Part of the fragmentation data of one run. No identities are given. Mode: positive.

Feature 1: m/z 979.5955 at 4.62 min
(161.1316,2) (201.1661,3) (339.2681,9) (340.2737,3) (414.2983,100) (415.3015,31) (416.3076,4) (432.3100,36) (433.3104,9) (450.3167,2)

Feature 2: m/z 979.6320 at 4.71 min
(337.2521,6) (339.2655,3) (426.2985,13) (427.3025,3) (444.3091,28) (445.3134,10) (462.3197,8) (464.2811,100) (465.2843,28) (466.2792,7) (480.3345,4) (482.2929,9) (483.2959,3) (502.3185,5)

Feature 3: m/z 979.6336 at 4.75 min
(337.2494,11) (338.2525,6) (414.3026,18) (426.2948,11) (430.2886,5) (444.3167,18) (464.2814,100) (465.2879,27) (466.2647,6) (466.3131,6) (482.2953,12) (502.3213,8) (504.2662,6) (522.2706,5)

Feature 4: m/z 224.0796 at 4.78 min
(125.0159,100) (127.0102,14) (141.0127,10) (149.0966,11) (151.0312,16) (154.0773,13) (163.0312,14) (179.0611,19) (191.0029,16) (195.0979,33) (207.0327,32) (208.0283,12) (209.0100,17) (210.1232,14)

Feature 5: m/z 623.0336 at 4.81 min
(289.9418,9) (331.9539,9) (351.9592,9) (393.9711,24) (413.9750,15) (415.9715,15) (455.9851,19) (457.9883,6) (475.9945,24) (477.9885,39) (540.0069,100) (541.0092,13) (558.0178,34) (623.0337,89)

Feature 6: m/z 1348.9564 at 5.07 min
(414.2986,59) (415.3009,15) (432.3091,100) (433.3127,30) (434.3148,5) (450.3195,59) (451.3238,18) (452.3275,3) (899.6358,20) (900.6408,12) (901.6437,4)

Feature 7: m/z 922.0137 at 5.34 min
(184.0580,3) (416.3264,4) (467.3114,4) (471.3005,3) (472.2069,3) (472.2860,5) (473.3038,3) (528.2744,6) (562.2922,3) (585.7300,3) (597.1212,3) (700.2905,3) (789.9763,3) (922.0181,100)

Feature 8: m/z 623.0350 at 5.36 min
(289.9425,9) (331.9531,16) (351.9594,8) (393.9691,25) (413.9762,14) (415.9750,15) (455.9873,24) (475.9933,22) (477.9908,44) (478.9850,8) (540.0073,100) (541.0070,11) (558.0144,34) (623.0317,95)

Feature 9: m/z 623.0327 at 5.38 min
(289.9441,10) (331.9512,12) (351.9596,12) (393.9717,26) (413.9786,14) (415.9720,16) (455.9830,19) (457.9827,9) (475.9947,29) (477.9906,39) (540.0047,86) (541.0087,11) (558.0163,31) (623.0324,100)

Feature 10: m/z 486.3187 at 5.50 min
(107.0793,4) (147.1097,6) (152.1481,4) (175.1521,4) (184.0701,12) (185.1303,5) (227.1431,3) (253.2781,4) (284.0923,4) (338.2600,4) (341.2806,5) (414.3177,4) (484.3043,100) (486.3150,93)

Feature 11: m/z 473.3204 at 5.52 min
(123.1184,5) (161.1326,9) (184.0735,6) (213.1563,5) (217.1452,6) (284.2394,4) (332.2151,4) (433.2517,4) (453.2883,17) (454.2740,6) (455.2715,5) (455.3163,6) (471.3020,29) (473.3176,100)

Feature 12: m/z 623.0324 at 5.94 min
(289.9355,9) (331.9535,10) (351.9598,7) (393.9690,19) (413.9800,11) (415.9687,14) (455.9911,17) (475.9922,20) (477.9881,39) (478.9847,6) (540.0055,100) (541.0049,10) (558.0156,32) (623.0312,100)

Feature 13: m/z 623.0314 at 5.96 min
(184.0707,7) (289.9438,7) (331.9492,11) (351.9612,12) (393.9682,27) (413.9727,15) (415.9724,14) (455.9912,20) (475.9950,24) (477.9915,37) (540.0073,100) (541.0057,10) (558.0181,29) (623.0312,80)

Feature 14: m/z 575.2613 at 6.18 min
(135.1194,7) (184.0752,26) (203.1773,6) (215.1699,6) (229.1871,7) (243.2153,8) (245.0753,24) (246.0820,6) (255.2165,8) (257.2258,22) (299.1235,100) (300.1259,15) (355.3394,20) (356.3337,7)

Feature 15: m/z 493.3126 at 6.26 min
(104.0973,2) (104.1160,1) (124.9967,2) (127.0358,2) (135.1166,1) (145.0975,1) (155.0700,3) (157.0532,1) (171.0621,3) (184.0741,28) (215.0824,1) (243.1189,1) (381.1766,3) (493.3122,100)

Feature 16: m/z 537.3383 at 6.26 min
(104.1067,8) (124.9945,3) (149.0985,2) (171.0611,2) (179.1021,2) (184.0147,2) (184.0744,50) (185.0724,5) (199.0927,2) (215.0892,2) (258.1093,1) (287.1534,2) (518.3575,2) (537.3419,100)

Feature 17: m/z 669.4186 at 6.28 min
(146.9787,1) (184.0742,13) (185.0607,1) (301.1564,1) (336.0908,1) (341.3064,1) (357.2174,1) (361.2370,1) (451.2151,1) (461.2674,1) (622.0475,1) (666.3854,1) (667.3380,1) (669.4181,100)

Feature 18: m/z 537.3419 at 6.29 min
(104.1082,5) (124.9985,1) (184.0742,21) (185.0801,1) (207.0594,3) (215.0903,1) (218.0693,1) (224.0807,1) (255.2150,1) (287.1419,1) (425.2155,3) (465.2462,1) (518.3449,1) (537.3400,100)

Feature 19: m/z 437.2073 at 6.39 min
(195.0127,42) (204.0178,13) (223.0454,13) (241.0011,39) (251.0734,13) (271.0839,19) (279.0524,12) (297.0637,100) (298.0659,11) (315.0741,35) (353.1258,45) (371.0028,21) (409.1881,34) (427.0688,18)

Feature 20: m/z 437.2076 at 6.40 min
(195.0125,26) (204.0173,16) (241.0018,35) (259.0120,11) (271.0841,24) (283.0857,16) (297.0631,100) (298.0690,15) (315.0742,37) (353.1237,34) (371.0049,20) (389.0187,11) (409.1884,30) (427.0672,14)

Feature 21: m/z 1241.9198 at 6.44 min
(429.2951,100) (430.2983,28) (431.3037,4) (447.3065,18) (448.3096,5)

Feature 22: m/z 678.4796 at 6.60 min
(121.0659,16) (133.0860,52) (135.0831,7) (147.0799,15) (149.0984,11) (165.0916,28) (177.1136,20) (184.0723,100) (209.1157,7) (247.2041,61) (248.2113,8) (291.2312,57) (292.2368,17) (399.1774,9)

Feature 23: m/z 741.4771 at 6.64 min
(149.0233,1) (184.0723,4) (301.1443,1) (305.2484,1) (461.0795,1) (463.0913,1) (465.0926,1) (561.3700,1) (741.4759,100)

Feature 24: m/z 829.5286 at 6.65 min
(184.0731,79) (185.0744,5) (643.5121,3) (644.5090,2) (826.5726,2) (829.5306,100)

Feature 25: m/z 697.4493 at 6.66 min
(184.0734,8) (185.0765,1) (301.1395,1) (421.2328,2) (697.4506,100)

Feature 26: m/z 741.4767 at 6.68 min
(146.9822,1) (184.0752,3) (301.1375,1) (461.0863,1) (463.0942,1) (741.4763,100)

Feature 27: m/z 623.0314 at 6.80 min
(184.0720,20) (289.9409,11) (331.9518,16) (351.9612,11) (393.9717,23) (413.9742,23) (415.9759,17) (455.9839,30) (475.9854,18) (477.9914,43) (540.0065,100) (541.0115,9) (558.0176,32) (623.0285,83)

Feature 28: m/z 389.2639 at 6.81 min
(107.0864,6) (115.0700,8) (159.1073,6) (161.1305,11) (175.1097,7) (181.1219,8) (184.0744,15) (185.1312,9) (187.1367,7) (216.9820,10) (249.1111,15) (321.2631,8) (371.2954,9) (389.2624,100)

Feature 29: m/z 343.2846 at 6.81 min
(105.0686,5) (109.0980,6) (125.0051,13) (184.0733,100) (185.0688,6) (192.8869,6) (199.0746,15) (225.0451,5) (231.0737,7) (264.2655,68) (301.1420,89) (302.1393,24) (303.1469,6) (341.2629,9)

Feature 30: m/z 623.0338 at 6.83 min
(184.0704,10) (289.9456,8) (331.9517,13) (351.9639,10) (393.9717,22) (413.9739,17) (415.9741,15) (455.9866,21) (475.9943,31) (477.9886,34) (540.0059,100) (541.0085,8) (558.0206,31) (623.0361,80)

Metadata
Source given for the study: animalia
MS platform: maXis
Preparation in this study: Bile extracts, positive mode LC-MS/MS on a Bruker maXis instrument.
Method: positive mode LC-MS/MS, maXis
Material: bile
Data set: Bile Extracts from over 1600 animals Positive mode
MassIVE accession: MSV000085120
